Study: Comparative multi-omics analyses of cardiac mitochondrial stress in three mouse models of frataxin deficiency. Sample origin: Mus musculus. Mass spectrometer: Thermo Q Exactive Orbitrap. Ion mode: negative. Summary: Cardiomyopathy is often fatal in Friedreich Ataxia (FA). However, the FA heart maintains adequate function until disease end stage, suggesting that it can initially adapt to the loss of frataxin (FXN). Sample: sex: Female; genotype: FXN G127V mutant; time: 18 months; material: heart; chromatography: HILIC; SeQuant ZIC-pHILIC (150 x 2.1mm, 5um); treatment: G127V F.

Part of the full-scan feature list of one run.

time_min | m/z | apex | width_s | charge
14.39 | 155.002 | 2.5e5 | 17 | -
14.43 | 387.035 | 4.3e5 | 7 | 1
14.45 | 194.936 | 2.8e5 | 22 | -
14.45 | 88.988 | 2.7e5 | 18 | -
14.50 | 89.024 | 4.1e6 | 21 | -
14.50 | 366.026 | 1.0e6 | 17 | 1
14.50 | 264.942 | 2.6e5 | 12 | -
14.52 | 182.509 | 4.2e5 | 13 | -
14.56 | 194.927 | 9.1e6 | 14 | 1
14.56 | 96.960 | 4.0e6 | 17 | -
14.56 | 98.956 | 2.8e5 | 16 | -
14.58 | 302.966 | 5.1e5 | 17 | 1
14.58 | 336.016 | 5.0e5 | 17 | 1
14.61 | 89.024 | 4.3e6 | 5 | -
14.61 | 204.999 | 6.2e5 | 24 | 1
14.61 | 232.010 | 2.5e5 | 20 | 1
14.67 | 216.909 | 5.3e5 | 17 | -
14.72 | 254.982 | 6.5e5 | 21 | 1
14.74 | 230.997 | 2.6e5 | 13 | 1
14.74 | 138.971 | 2.6e5 | 12 | -
14.80 | 112.052 | 1.4e6 | 70 | -
14.85 | 155.002 | 2.4e5 | 15 | -
14.85 | 178.973 | 2.0e5 | 171 | -
14.96 | 89.024 | 4.3e6 | 25 | -
14.96 | 173.009 | 2.5e6 | 18 | 1
14.96 | 117.019 | 2.0e6 | 167 | -
14.96 | 103.040 | 1.6e6 | 163 | -
14.96 | 129.019 | 1.3e6 | 25 | 1
15.02 | 191.020 | 2.1e7 | 22 | 1
15.02 | 111.009 | 7.7e5 | 25 | 1
15.02 | 338.988 | 6.4e5 | 29 | 1
15.02 | 294.993 | 3.4e5 | 21 | 1
15.02 | 273.010 | 2.2e5 | 17 | 1
15.05 | 122.025 | 3.4e5 | 62 | -
15.05 | 201.025 | 3.0e5 | 280 | -
15.05 | 155.002 | 2.4e5 | 58 | -
15.07 | 87.009 | 5.4e5 | 254 | -
15.22 | 205.035 | 4.9e5 | 17 | 1
15.29 | 122.025 | 3.4e5 | 15 | -
15.31 | 230.530 | 3.1e5 | 16 | 2
15.31 | 462.067 | 2.3e5 | 16 | 1
15.42 | 89.024 | 4.1e6 | 41 | -
15.42 | 112.999 | 3.8e5 | 257 | -
15.51 | 101.024 | 6.0e5 | 68 | -
15.53 | 122.025 | 3.3e5 | 16 | -
15.71 | 122.025 | 3.4e5 | 13 | -
15.80 | 145.098 | 1.2e6 | 23 | 1
15.96 | 112.052 | 1.2e6 | 15 | -
15.96 | 122.025 | 3.4e5 | 9 | -
15.98 | 89.024 | 4.0e6 | 17 | -
15.98 | 101.024 | 5.5e5 | 8 | -
16.05 | 122.025 | 3.4e5 | 5 | -
16.11 | 155.002 | 2.4e5 | 35 | -
16.22 | 112.052 | 1.2e6 | 20 | -
16.25 | 89.024 | 4.1e6 | 25 | -
16.25 | 88.004 | 1.1e6 | 139 | -
16.25 | 122.025 | 3.8e5 | 24 | -
16.31 | 173.104 | 1.2e6 | 25 | 1
16.53 | 122.025 | 3.5e5 | 5 | -
16.62 | 122.025 | 3.5e5 | 5 | -
16.67 | 89.024 | 3.9e6 | 28 | -
16.67 | 119.035 | 2.4e6 | 79 | -
16.67 | 112.052 | 1.2e6 | 62 | -
16.94 | 122.025 | 3.6e5 | 8 | -
17.01 | 134.895 | 8.5e5 | 81 | -
17.01 | 101.024 | 5.7e5 | 62 | -
17.01 | 155.002 | 2.3e5 | 36 | -
17.03 | 194.906 | 8.1e5 | 82 | -
17.03 | 122.025 | 3.7e5 | 8 | -
17.10 | 136.892 | 2.7e5 | 79 | -
17.21 | 116.929 | 1.3e6 | 75 | -
17.25 | 179.014 | 4.9e5 | 178 | -
17.28 | 221.025 | 5.5e5 | 209 | -
17.32 | 89.024 | 3.8e6 | 32 | -
17.34 | 88.004 | 1.0e6 | 28 | -
17.34 | 75.009 | 9.3e5 | 248 | -
17.34 | 129.019 | 5.4e5 | 79 | -
17.34 | 110.025 | 4.1e5 | 252 | -
17.34 | 122.025 | 4.0e5 | 19 | -
17.37 | 127.015 | 3.3e5 | 248 | -
17.50 | 112.986 | 1.1e6 | 79 | -
